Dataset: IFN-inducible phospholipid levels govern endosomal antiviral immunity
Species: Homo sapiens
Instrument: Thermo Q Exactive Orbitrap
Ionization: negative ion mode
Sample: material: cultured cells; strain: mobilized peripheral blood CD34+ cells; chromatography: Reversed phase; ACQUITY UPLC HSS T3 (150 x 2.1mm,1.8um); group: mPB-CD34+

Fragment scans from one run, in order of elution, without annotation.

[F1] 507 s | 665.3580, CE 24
69.0150: 29 | 213.9808: 41 | 308.6695: 31 | 393.6825: 34 | 506.4812: 29 | 607.7775: 32 | 622.1652: 38 | 624.4839: 30 | 661.4048: 42 | 665.3536: 100

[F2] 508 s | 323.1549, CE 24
94.8781: 21 | 103.1180: 19 | 156.8801: 22 | 191.0571: 31 | 191.1498: 21 | 197.7872: 20 | 229.1118: 24 | 323.1529: 100

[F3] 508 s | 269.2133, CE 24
59.0125: 67 | 61.9764: 10 | 127.1376: 12 | 141.0494: 13 | 267.2338: 33 | 269.2130: 100

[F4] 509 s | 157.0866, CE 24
51.9610: 2 | 57.9743: 7 | 59.0125: 8 | 61.9870: 2 | 89.0229: 4 | 98.9380: 9 | 99.9247: 4 | 100.9324: 30 | 113.0961: 7 | 113.9252: 27 | 115.9197: 100 | 139.0758: 2 | 154.1503: 2 | 157.0865: 16

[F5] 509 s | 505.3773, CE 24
51.3745: 13 | 56.6781: 15 | 59.0126: 100 | 60.5605: 15 | 74.3342: 16 | 107.0400: 16 | 151.4405: 18 | 159.6037: 17 | 288.4237: 18 | 304.1394: 25

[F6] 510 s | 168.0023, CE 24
61.9871: 93 | 83.0238: 100 | 84.0278: 15 | 108.9513: 17 | 125.0959: 31

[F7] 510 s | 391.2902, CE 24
59.0125: 100

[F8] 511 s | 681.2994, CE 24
63.9628: 43 | 92.0755: 100 | 119.9979: 42 | 143.9871: 51 | 475.7191: 50

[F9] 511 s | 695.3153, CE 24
59.0124: 100 | 92.0722: 44 | 92.0770: 34 | 202.0607: 24 | 372.3741: 26 | 498.2581: 30 | 695.3088: 41

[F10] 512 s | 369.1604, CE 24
54.9458: 52 | 62.9789: 66 | 88.9719: 72 | 92.0724: 100 | 92.0776: 79 | 137.0904: 69

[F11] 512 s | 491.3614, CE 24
55.0512: 86 | 102.1078: 79 | 203.2152: 87 | 339.8149: 86 | 475.7984: 100

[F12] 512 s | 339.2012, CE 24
61.9871: 2 | 110.8641: 1 | 157.8046: 1 | 188.9021: 1 | 339.2010: 100

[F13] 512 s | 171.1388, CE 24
59.0822: 7 | 75.9960: 8 | 89.0233: 11 | 127.1120: 35 | 128.0876: 9 | 153.0922: 12 | 154.9469: 16 | 168.8363: 11 | 168.9895: 12 | 171.1387: 100

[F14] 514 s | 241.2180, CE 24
59.0124: 4 | 61.9868: 7 | 83.9134: 4 | 92.0760: 3 | 239.2006: 7 | 241.2175: 100

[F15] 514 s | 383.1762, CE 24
58.5517: 9 | 59.0125: 100 | 61.6107: 9 | 68.8156: 8 | 75.5823: 11 | 92.0749: 13 | 122.7868: 10 | 128.4332: 9 | 190.5019: 10 | 323.1540: 25

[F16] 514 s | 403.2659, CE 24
70.0096: 20 | 87.0654: 22 | 92.0743: 25 | 226.0335: 27 | 403.2657: 100

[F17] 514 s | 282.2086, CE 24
97.0155: 56 | 113.8883: 43 | 239.2029: 73 | 280.2375: 58 | 282.2079: 100

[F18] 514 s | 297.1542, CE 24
50.0572: 2 | 55.0651: 2 | 61.9868: 3 | 68.8947: 2 | 89.0706: 2 | 169.0470: 2 | 297.1535: 100

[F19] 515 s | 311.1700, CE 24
64.0033: 1 | 79.0544: 1 | 84.9505: 1 | 183.0125: 2 | 281.2089: 1 | 311.1696: 100

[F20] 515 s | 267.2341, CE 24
59.0124: 12 | 74.0065: 11 | 158.8660: 10 | 267.2334: 100

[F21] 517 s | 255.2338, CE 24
253.2171: 2 | 255.2334: 100

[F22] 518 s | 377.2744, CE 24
71.3559: 75 | 76.0444: 80 | 110.8788: 100 | 110.9959: 80 | 118.6343: 84 | 127.4203: 85 | 161.7339: 82

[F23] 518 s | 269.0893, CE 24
59.0125: 55 | 108.1162: 11 | 267.2051: 13 | 267.2332: 100

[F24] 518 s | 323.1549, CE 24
59.0159: 30 | 61.9870: 34 | 191.0562: 71 | 229.1252: 29 | 323.1560: 100

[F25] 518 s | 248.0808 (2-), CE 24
54.9293: 12 | 66.3489: 12 | 79.2048: 14 | 94.7845: 17 | 158.2959: 18 | 159.2432: 13 | 210.1872: 15 | 248.0815: 100

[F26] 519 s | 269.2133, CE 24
59.0124: 98 | 92.0746: 12 | 148.9238: 12 | 267.2336: 79 | 269.2133: 100

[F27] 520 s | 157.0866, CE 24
57.9743: 6 | 59.0124: 6 | 89.0232: 4 | 97.0648: 3 | 98.9379: 8 | 99.9247: 4 | 100.9324: 30 | 111.0803: 2 | 113.0962: 4 | 113.9251: 23 | 115.9196: 100 | 116.9271: 4 | 157.0864: 11

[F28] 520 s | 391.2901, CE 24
59.0125: 100

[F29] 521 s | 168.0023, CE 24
50.9956: 9 | 51.0706: 9 | 61.9870: 57 | 71.0488: 10 | 83.0238: 100 | 125.0963: 18 | 141.0917: 15 | 147.8923: 12 | 161.8672: 12 | 165.1850: 11

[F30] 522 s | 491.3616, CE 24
92.0744: 89 | 128.8653: 82 | 143.0656: 81 | 187.8765: 78 | 235.9607: 100 | 253.8006: 91 | 373.6618: 90

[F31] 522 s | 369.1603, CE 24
61.9870: 39 | 72.9734: 32 | 92.0738: 100 | 142.1350: 33 | 162.9131: 32 | 250.1952: 40 | 311.1702: 54 | 348.0254: 34

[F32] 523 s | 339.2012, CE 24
139.0353: 1 | 163.1123: 3 | 183.0111: 1 | 339.2003: 100

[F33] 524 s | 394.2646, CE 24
55.0143: 6 | 59.0125: 100 | 61.9869: 23 | 306.6822: 7 | 311.1687: 12 | 325.1846: 14

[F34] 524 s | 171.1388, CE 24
59.0125: 10 | 61.9871: 9 | 71.0494: 7 | 81.9053: 8 | 89.0229: 12 | 92.0726: 9 | 114.8551: 8 | 125.0960: 12 | 125.8910: 9 | 127.0754: 10 | 127.1117: 26 | 154.9459: 15 | 168.9893: 11 | 171.1385: 100

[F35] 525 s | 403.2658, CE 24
61.9867: 11 | 92.0743: 15 | 240.9542: 12 | 269.0360: 12 | 403.2650: 100

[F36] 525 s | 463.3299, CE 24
53.9149: 19 | 59.0124: 100 | 61.9869: 65 | 99.9131: 21 | 119.1546: 22 | 198.1334: 27

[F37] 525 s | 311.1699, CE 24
52.9434: 1 | 70.9343: 1 | 183.0133: 1 | 222.2820: 1 | 229.2680: 1 | 237.2277: 1 | 290.0009: 1 | 311.1696: 100

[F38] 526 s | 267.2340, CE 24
92.0746: 8 | 117.0216: 5 | 265.1490: 14 | 267.2332: 100

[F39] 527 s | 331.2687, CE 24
61.9870: 21 | 92.0755: 67 | 153.9034: 24 | 269.0241: 23 | 274.8213: 25 | 286.8262: 25 | 331.2689: 100

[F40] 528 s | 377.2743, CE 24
51.1943: 76 | 65.8721: 98 | 68.3190: 84 | 83.4769: 85 | 121.2628: 100 | 125.4824: 87 | 248.3298: 98 | 328.5371: 91

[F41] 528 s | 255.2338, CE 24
253.2179: 2 | 255.2334: 100

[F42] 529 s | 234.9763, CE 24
59.0125: 100 | 85.9976: 3 | 112.1099: 3 | 147.0704: 3 | 191.9831: 5 | 207.9519: 4 | 232.9259: 4 | 233.1550: 4

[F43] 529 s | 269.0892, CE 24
59.0125: 53 | 111.8752: 7 | 156.1792: 8 | 267.2339: 100

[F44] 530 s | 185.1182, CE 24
51.9887: 11 | 61.9804: 11 | 61.9869: 18 | 92.0762: 23 | 115.9196: 39 | 116.9277: 18 | 126.9094: 15 | 183.1395: 20 | 185.1180: 100

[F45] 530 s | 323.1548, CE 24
61.9870: 31 | 182.9766: 22 | 191.0565: 23 | 238.8798: 19 | 283.7515: 22 | 303.1526: 21 | 323.1532: 100

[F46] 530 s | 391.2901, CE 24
59.0125: 100 | 60.0157: 2 | 331.2672: 3

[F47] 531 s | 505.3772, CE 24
59.0125: 100 | 93.9641: 13 | 463.0565: 13

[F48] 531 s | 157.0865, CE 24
57.9742: 6 | 59.0124: 5 | 98.9382: 8 | 100.9325: 28 | 113.0959: 5 | 113.9251: 21 | 115.9196: 100 | 157.0866: 17

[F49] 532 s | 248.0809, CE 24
52.9562: 13 | 56.9902: 13 | 61.9868: 15 | 248.0798: 100

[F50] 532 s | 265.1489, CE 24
59.0121: 20 | 61.9872: 33 | 150.9631: 27 | 221.1652: 23 | 265.1487: 100

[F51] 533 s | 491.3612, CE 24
92.0719: 100 | 92.0778: 79 | 121.9236: 52 | 358.2255: 49 | 368.7852: 58 | 389.0793: 46

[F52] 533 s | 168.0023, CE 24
50.8956: 10 | 61.9870: 77 | 83.0239: 100 | 125.0962: 25

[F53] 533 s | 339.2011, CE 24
94.9629: 1 | 108.8435: 1 | 222.0135: 2 | 339.2007: 100

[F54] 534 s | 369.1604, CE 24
51.6469: 62 | 56.6139: 60 | 58.8687: 60 | 114.2384: 71 | 123.0079: 77 | 141.8540: 75 | 142.6534: 82 | 151.7212: 72 | 195.6779: 78 | 269.5361: 83 | 324.9618: 100

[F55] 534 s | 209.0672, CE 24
50.9096: 21 | 61.9871: 27 | 69.9206: 22 | 76.9687: 34 | 90.9221: 28 | 98.0501: 24 | 191.0559: 37 | 198.9978: 28 | 199.0193: 23 | 209.0671: 100

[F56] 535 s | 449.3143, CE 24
61.9836: 73 | 74.0643: 100 | 205.8959: 88 | 232.1474: 89

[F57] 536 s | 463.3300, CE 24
56.9355: 13 | 59.0126: 100 | 61.9870: 52 | 109.9267: 17 | 128.1430: 16 | 319.1084: 16 | 340.7301: 18 | 449.5165: 15

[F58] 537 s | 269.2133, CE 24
59.0125: 88 | 67.9469: 12 | 140.9213: 11 | 186.1127: 12 | 188.9456: 11 | 210.7576: 11 | 267.2341: 39 | 269.2134: 100

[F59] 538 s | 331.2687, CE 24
54.0802: 16 | 80.0515: 15 | 92.0732: 55 | 139.0415: 18 | 141.1550: 18 | 331.2663: 100

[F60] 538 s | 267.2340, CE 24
88.0848: 11 | 104.1176: 13 | 123.9197: 14 | 139.0743: 13 | 236.7697: 14 | 265.1482: 27 | 267.2337: 100
